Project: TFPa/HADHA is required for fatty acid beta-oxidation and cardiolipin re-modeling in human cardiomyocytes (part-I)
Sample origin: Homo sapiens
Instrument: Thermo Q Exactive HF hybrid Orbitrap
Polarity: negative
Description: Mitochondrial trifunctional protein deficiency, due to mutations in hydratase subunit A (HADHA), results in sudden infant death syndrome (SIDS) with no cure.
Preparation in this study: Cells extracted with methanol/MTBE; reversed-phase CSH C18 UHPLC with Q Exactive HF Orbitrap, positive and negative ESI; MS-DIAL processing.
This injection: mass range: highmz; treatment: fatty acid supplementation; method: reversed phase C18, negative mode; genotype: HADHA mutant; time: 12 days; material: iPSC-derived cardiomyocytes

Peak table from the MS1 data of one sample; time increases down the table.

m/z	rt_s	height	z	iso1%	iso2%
1792.2268	308	5.4e4	-	-	-
1458.0836	308	4.1e4	-	-	-
1902.2977	309	2.1e4	1	147	78
1642.1849	309	1.1e5	1	92	51
1628.1553	309	9.9e4	-	-	-
1631.1422	309	9.9e4	-	-	-
1251.7943	309	9.7e4	1	65	-
1645.1782	309	2.6e4	-	-	-
1920.3063	309	2.5e4	1	99	-
1742.1997	309	2.0e4	-	-	-
1678.2020	310	1.6e5	1	101	50
1625.1580	310	1.4e5	-	-	-
1646.1767	310	1.4e5	1	89	100
1639.1823	310	1.2e5	1	59	-
1664.1895	310	1.1e5	1	92	54
1294.0300	310	5.1e4	1	70	-
1253.8006	310	3.0e4	-	-	-
1512.1028	310	2.6e4	-	-	-
1702.1973	310	2.5e4	1	112	-
1728.1852	310	2.5e4	1	112	61
1326.0366	310	2.1e4	1	80	-
1641.1863	310	3.5e4	-	-	-
1485.1001	310	2.1e4	-	-	-
1618.1835	311	1.4e5	1	95	-
1720.1811	311	2.8e4	1	83	48
1718.1940	311	2.1e4	-	-	-
1606.1373	311	1.7e5	1	82	-
1605.1392	311	6.7e4	-	-	-
1704.1868	311	3.6e4	1	88	-
1670.1305	311	2.1e4	-	-	-
1318.0304	311	2.1e4	1	87	50
1559.1266	311	1.6e5	-	-	-
1585.1551	311	1.3e5	-	-	-
1592.1689	311	8.3e4	1	95	-
1571.1525	311	8.2e4	-	-	-
1554.1374	311	7.3e4	1	89	-
1543.1515	311	5.1e4	-	-	-
1692.1826	311	2.8e4	1	86	-
1528.1361	311	2.7e4	-	-	-
1719.1972	311	2.2e4	-	-	-
